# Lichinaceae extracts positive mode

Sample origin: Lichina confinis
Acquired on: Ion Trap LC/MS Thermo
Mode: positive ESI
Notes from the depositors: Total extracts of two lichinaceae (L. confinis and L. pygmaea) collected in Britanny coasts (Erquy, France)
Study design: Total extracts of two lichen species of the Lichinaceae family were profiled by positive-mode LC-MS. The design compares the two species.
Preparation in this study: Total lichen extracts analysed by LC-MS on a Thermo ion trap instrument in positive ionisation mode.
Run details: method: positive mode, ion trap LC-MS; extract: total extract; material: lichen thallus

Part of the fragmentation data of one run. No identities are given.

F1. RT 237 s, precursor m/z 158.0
VS 60-100%: 102.0 | M 5-25%: 107.0; 116.2; 119.5; 124.8; 128.5; 139.8; 158.3 | W 0-5%: 46.0; 101.0; 118.3; 138.8; 140.8; 147.5

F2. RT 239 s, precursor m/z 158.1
VS 60-100%: 102.0 | M 5-25%: 46.0; 57.0; 106.8; 116.1; 124.6; 157.9 | W 0-5%: 55.8; 96.2; 112.7; 129.0; 130.9; 138.9; 146.8

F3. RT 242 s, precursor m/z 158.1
VS 60-100%: 102.1 | M 5-25%: 46.0; 99.1; 106.9; 115.9; 124.6; 137.7 | W 0-5%: 56.9; 101.4; 115.0; 140.9; 148.3; 154.3; 158.3

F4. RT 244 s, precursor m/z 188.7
VS 60-100%: 170.8 | S 25-60%: 141.8; 147.9; 159.6; 165.7; 176.1; 184.7; 188.8 | M 5-25%: 113.9; 132.0; 142.9; 160.2; 177.0; 182.7

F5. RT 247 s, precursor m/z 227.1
VS 60-100%: 208.9 | M 5-25%: 109.0; 122.9; 139.2; 154.5; 170.0; 181.0; 191.1; 194.8; 198.2; 199.2; 202.6; 207.9; 215.0

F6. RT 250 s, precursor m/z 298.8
VS 60-100%: 252.9; 287.6 | S 25-60%: 244.4; 262.4; 269.3; 269.9; 274.7; 280.3; 281.1; 283.4; 298.9 | M 5-25%: 266.4; 272.6; 286.6

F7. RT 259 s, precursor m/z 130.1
VS 60-100%: 74.1 | S 25-60%: 57.0; 84.9 | M 5-25%: 73.3; 75.1; 99.8 | W 0-5%: 71.1

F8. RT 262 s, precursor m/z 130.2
VS 60-100%: 74.0 | M 5-25%: 41.1; 57.1; 73.2; 88.2; 112.9 | W 0-5%: 85.2; 86.4; 100.2; 126.7

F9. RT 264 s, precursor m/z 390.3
VS 60-100%: 295.4; 350.6; 355.1 | S 25-60%: 232.5; 257.0; 259.7; 273.7; 280.8; 297.2; 304.9; 314.9; 332.0; 332.7; 338.9

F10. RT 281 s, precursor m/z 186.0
VS 60-100%: 116.0 | M 5-25%: 99.0; 168.9 | W 0-5%: 71.0; 93.8; 114.1; 114.9; 127.1; 141.0; 142.0; 143.9; 151.0; 167.1; 169.7

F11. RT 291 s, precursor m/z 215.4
VS 60-100%: 159.0; 197.0; 198.0 | S 25-60%: 99.0; 158.3; 160.8; 168.8; 172.8; 179.0; 186.8; 191.7; 215.0 | M 5-25%: 195.1; 204.5

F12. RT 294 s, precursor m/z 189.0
VS 60-100%: 134.8 | S 25-60%: 152.7 | M 5-25%: 124.8; 134.0; 157.7; 165.8; 170.1; 170.9 | W 0-5%: 83.3; 89.1; 99.0; 106.9; 147.1; 178.4

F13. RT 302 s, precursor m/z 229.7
VS 60-100%: 130.1; 159.1; 200.7; 211.9 | S 25-60%: 154.8; 174.8; 184.0; 188.9; 207.0; 211.0; 212.8 | M 5-25%: 157.0; 168.6; 225.3

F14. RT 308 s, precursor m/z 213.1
VS 60-100%: 143.0; 195.0 | S 25-60%: 97.0 | M 5-25%: 71.0; 111.0; 129.0; 130.9; 157.8; 158.8; 166.8; 176.2; 176.9; 184.8; 207.9

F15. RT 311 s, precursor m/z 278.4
VS 60-100%: 204.7 | M 5-25%: 149.1; 164.9; 203.8; 254.8; 255.7; 260.1; 261.0 | W 0-5%: 163.1; 216.0; 232.1; 233.1; 272.2; 278.0

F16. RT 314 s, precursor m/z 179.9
VS 60-100%: 162.9 | M 5-25%: 133.2; 161.0; 162.1 | W 0-5%: 120.0; 124.9; 137.0; 143.1; 151.0; 152.0; 156.9; 165.1; 176.4; 179.8

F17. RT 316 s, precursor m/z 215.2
VS 60-100%: 157.8 | S 25-60%: 197.1 | M 5-25%: 140.9; 142.2; 144.0; 157.1; 158.8; 159.9; 186.7; 190.7; 191.8; 195.9; 198.3; 215.0

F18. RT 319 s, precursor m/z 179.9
VS 60-100%: 162.9 | M 5-25%: 151.0; 161.1; 162.0 | W 0-5%: 103.0; 133.0; 137.2; 151.7; 159.7; 160.4; 165.0; 174.6; 175.9; 179.9

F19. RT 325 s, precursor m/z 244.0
VS 60-100%: 226.0 | S 25-60%: 224.9 | M 5-25%: 98.2; 208.4; 214.8; 219.8; 226.9; 228.9; 242.3 | W 0-5%: 166.9; 201.8; 203.0; 213.2; 216.1

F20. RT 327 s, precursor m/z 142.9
VS 60-100%: 125.0 | S 25-60%: 79.1; 107.0 | M 5-25%: 67.2; 81.2; 83.1; 97.0; 98.0; 114.0; 114.8; 119.8; 124.1 | W 0-5%: 71.9; 99.1

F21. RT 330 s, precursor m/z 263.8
VS 60-100%: 234.5; 235.5; 245.9; 247.0 | S 25-60%: 105.0; 152.4; 176.9; 190.7; 208.7; 209.7; 231.6; 244.9; 253.9 | M 5-25%: 146.6

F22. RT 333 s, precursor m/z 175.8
VS 60-100%: 146.9; 147.9; 157.8; 172.0 | S 25-60%: 86.9; 129.8; 133.0; 134.2; 151.9; 156.4; 157.2; 158.9; 165.6; 170.2

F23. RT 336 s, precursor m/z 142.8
VS 60-100%: 106.9; 125.0 | S 25-60%: 78.9; 96.9; 119.7 | M 5-25%: 81.1; 95.1; 106.3; 110.8; 114.1; 130.4; 137.8; 138.7 | W 0-5%: 131.9

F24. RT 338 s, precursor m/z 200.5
VS 60-100%: 128.7; 177.7; 183.0 | S 25-60%: 111.9; 145.6; 157.9; 182.3; 189.2 | M 5-25%: 107.9; 122.1; 137.1; 153.9; 159.3; 187.9

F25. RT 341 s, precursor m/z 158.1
VS 60-100%: 102.0 | S 25-60%: 106.9 | M 5-25%: 46.0; 88.0; 98.9; 116.1; 118.6; 119.7; 124.8; 139.1 | W 0-5%: 85.0; 122.0; 140.7; 146.5

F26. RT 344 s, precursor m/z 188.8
VS 60-100%: 134.8 | S 25-60%: 152.8; 170.9 | M 5-25%: 151.8; 157.9; 159.9; 164.5; 175.5; 176.5; 185.0 | W 0-5%: 124.9; 133.9; 146.0; 177.4

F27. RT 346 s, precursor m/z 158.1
VS 60-100%: 102.0 | M 5-25%: 45.9; 56.8; 85.0; 106.9; 114.1; 124.8; 129.7; 139.6 | W 0-5%: 70.8; 102.8; 115.9; 134.6; 147.9

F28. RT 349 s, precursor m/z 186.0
VS 60-100%: 116.0 | M 5-25%: 70.9; 99.0; 161.5; 166.9; 168.2; 169.0 | W 0-5%: 97.1; 120.9; 141.1; 143.0; 149.1; 156.7; 174.4

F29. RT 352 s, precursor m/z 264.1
VS 60-100%: 246.9 | S 25-60%: 246.3 | M 5-25%: 205.1; 206.0; 208.6; 218.6; 227.8; 232.6; 234.1; 234.7; 235.7; 244.5; 245.1; 248.8

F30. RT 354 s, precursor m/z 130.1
VS 60-100%: 74.0 | M 5-25%: 40.9; 41.9; 56.6; 71.2; 75.1; 110.7; 112.3; 118.7 | W 0-5%: 100.0

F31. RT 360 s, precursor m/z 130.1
VS 60-100%: 74.0 | S 25-60%: 57.1 | M 5-25%: 40.2; 56.3; 58.9; 85.2; 100.1; 113.0 | W 0-5%: 112.2

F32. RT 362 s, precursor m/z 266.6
VS 60-100%: 210.8; 238.6; 248.4 | S 25-60%: 209.7; 229.6; 230.7; 242.6; 247.2; 249.1; 262.5 | M 5-25%: 182.1; 220.2; 254.4; 258.1

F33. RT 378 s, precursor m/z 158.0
VS 60-100%: 102.1 | M 5-25%: 46.0; 57.0; 106.8; 116.1; 124.8; 129.8; 147.7 | W 0-5%: 72.0; 99.1; 114.2; 129.0; 138.9; 142.5

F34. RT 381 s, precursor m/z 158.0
VS 60-100%: 102.1 | M 5-25%: 45.9; 60.2; 106.8; 113.9; 114.9; 124.9; 129.6; 130.2; 138.9; 140.2 | W 0-5%: 74.2; 145.0; 158.0

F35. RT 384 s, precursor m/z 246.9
VS 60-100%: 106.9 | S 25-60%: 229.0 | M 5-25%: 84.8; 88.6; 140.6; 173.6; 192.6; 205.0; 215.7; 218.5; 223.7; 228.3; 235.1; 236.7

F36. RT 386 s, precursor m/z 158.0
VS 60-100%: 102.0 | S 25-60%: 106.7 | M 5-25%: 45.9; 74.1; 124.7; 138.7; 140.2; 141.1; 147.9; 158.2 | W 0-5%: 85.2; 86.1; 115.8; 129.9

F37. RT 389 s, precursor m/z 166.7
VS 60-100%: 125.8; 143.5 | M 5-25%: 148.8; 161.4; 166.8 | W 0-5%: 85.0; 120.1; 123.9; 131.0; 141.5; 147.8; 156.8; 163.3; 164.0

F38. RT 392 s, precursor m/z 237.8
VS 60-100%: 214.7; 219.0 | S 25-60%: 163.1; 177.2; 200.9; 208.9; 210.0; 213.7; 220.0 | M 5-25%: 168.2; 178.1; 180.9; 196.0; 228.8

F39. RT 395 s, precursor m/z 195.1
VS 60-100%: 135.0 | S 25-60%: 132.9; 153.9 | M 5-25%: 58.1; 89.0; 134.2; 135.9; 149.0; 167.3; 171.7; 176.2; 177.0; 182.5; 188.0

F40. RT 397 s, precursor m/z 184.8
VS 60-100%: 160.5; 161.6; 166.1 | S 25-60%: 114.0; 142.9; 143.9; 167.0; 172.2; 178.7; 184.4 | M 5-25%: 141.0; 157.0; 163.8; 175.7

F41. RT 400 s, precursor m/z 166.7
VS 60-100%: 125.8; 143.6 | M 5-25%: 142.6; 147.9; 148.9; 161.0; 163.5; 166.5 | W 0-5%: 106.6; 121.6; 125.1; 140.9; 155.4; 161.6

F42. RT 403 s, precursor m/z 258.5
VS 60-100%: 241.0 | M 5-25%: 186.9; 204.9; 222.4; 229.5; 230.5; 233.8; 234.6; 235.5; 239.4; 240.3; 258.2 | W 0-5%: 184.8; 223.9

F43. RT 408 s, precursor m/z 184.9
VS 60-100%: 143.9; 160.6; 161.6; 166.9 | S 25-60%: 141.0; 166.2; 171.8; 179.4 | M 5-25%: 114.1; 122.8; 142.8; 178.6; 180.6; 184.8

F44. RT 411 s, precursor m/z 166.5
VS 60-100%: 125.8; 143.6 | M 5-25%: 142.5; 148.8; 154.7; 161.3; 166.6 | W 0-5%: 124.7; 141.2; 147.9; 151.0; 160.6; 162.0; 163.8

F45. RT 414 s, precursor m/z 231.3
VS 60-100%: 190.0; 202.9; 213.1; 213.9; 220.1 | S 25-60%: 131.1; 172.8; 185.0; 201.9; 207.0; 207.7; 208.5; 215.9; 225.8

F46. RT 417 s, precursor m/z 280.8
VS 60-100%: 205.7 | S 25-60%: 149.2; 150.1; 204.6 | M 5-25%: 182.5; 203.4; 207.0; 223.0; 224.0; 240.5; 256.7; 261.8; 262.9; 281.0

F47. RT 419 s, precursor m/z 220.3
VS 60-100%: 203.0 | M 5-25%: 93.0; 146.8; 163.0; 165.5; 177.9; 178.7; 182.1; 190.7; 192.7; 204.0; 207.1; 210.9; 220.1

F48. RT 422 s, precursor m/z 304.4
VS 60-100%: 286.9 | S 25-60%: 273.9; 275.9; 279.1; 280.5; 297.4 | M 5-25%: 216.9; 219.6; 230.3; 263.3; 268.9; 285.4; 286.1; 293.0

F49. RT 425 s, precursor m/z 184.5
VS 60-100%: 160.6; 161.7 | S 25-60%: 143.1; 143.8; 167.0; 184.2 | M 5-25%: 140.7; 155.9; 159.5; 163.3; 166.1; 171.3; 174.4; 178.6

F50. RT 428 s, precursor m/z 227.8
VS 60-100%: 209.1 | S 25-60%: 209.9; 228.1 | M 5-25%: 157.0; 168.9; 186.6; 191.2; 195.0; 200.6; 203.9; 204.8; 215.2; 222.0; 223.7

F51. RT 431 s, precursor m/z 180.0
VS 60-100%: 162.9 | S 25-60%: 160.9 | M 5-25%: 137.2; 151.0; 164.7; 167.8; 168.6; 176.0 | W 0-5%: 106.8; 156.9; 162.0; 174.6; 176.9; 179.9

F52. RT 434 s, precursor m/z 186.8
VS 60-100%: 163.8 | S 25-60%: 169.0; 181.4 | M 5-25%: 114.8; 116.0; 117.1; 142.0; 145.1; 145.9; 158.0; 168.0; 169.9; 172.6; 186.8

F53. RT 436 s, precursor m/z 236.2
VS 60-100%: 179.0; 212.7 | S 25-60%: 176.9; 200.4; 207.0; 208.0; 212.1; 218.4; 222.7; 226.8; 236.0 | M 5-25%: 188.4; 206.2; 230.5

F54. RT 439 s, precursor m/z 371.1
VS 60-100%: 354.0 | S 25-60%: 132.9; 176.8; 220.8; 283.0; 327.0; 353.1; 354.9 | M 5-25%: 308.6; 324.1; 337.0; 352.2; 355.8; 365.4

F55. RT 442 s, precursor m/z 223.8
VS 60-100%: 164.9; 176.9 | S 25-60%: 194.8; 205.0 | M 5-25%: 121.0; 164.0; 181.1; 183.0; 199.6; 200.5; 206.0; 206.8; 210.2; 218.6

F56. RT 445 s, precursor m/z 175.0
VS 60-100%: 156.0; 172.4 | S 25-60%: 118.0; 131.9; 150.8; 156.9; 163.0; 171.2 | M 5-25%: 86.9; 113.8; 146.7; 154.6; 170.2; 174.9

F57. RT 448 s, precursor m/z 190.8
VS 60-100%: 150.0; 167.6; 190.6 | M 5-25%: 88.3; 144.8; 149.4; 161.9; 162.7; 165.2; 172.8; 178.0; 180.8; 186.0 | W 0-5%: 147.9

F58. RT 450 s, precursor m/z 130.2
VS 60-100%: 73.9 | M 5-25%: 40.9; 56.7; 57.7; 75.1; 125.7 | W 0-5%: 100.2; 130.4

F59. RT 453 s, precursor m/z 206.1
VS 60-100%: 197.6 | S 25-60%: 117.9; 176.6; 187.1; 192.0; 196.7; 204.4; 206.3 | M 5-25%: 88.2; 159.9; 177.8; 182.6; 188.4; 193.6

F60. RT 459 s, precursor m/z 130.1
VS 60-100%: 73.9 | M 5-25%: 56.9 | W 0-5%: 55.8; 107.8
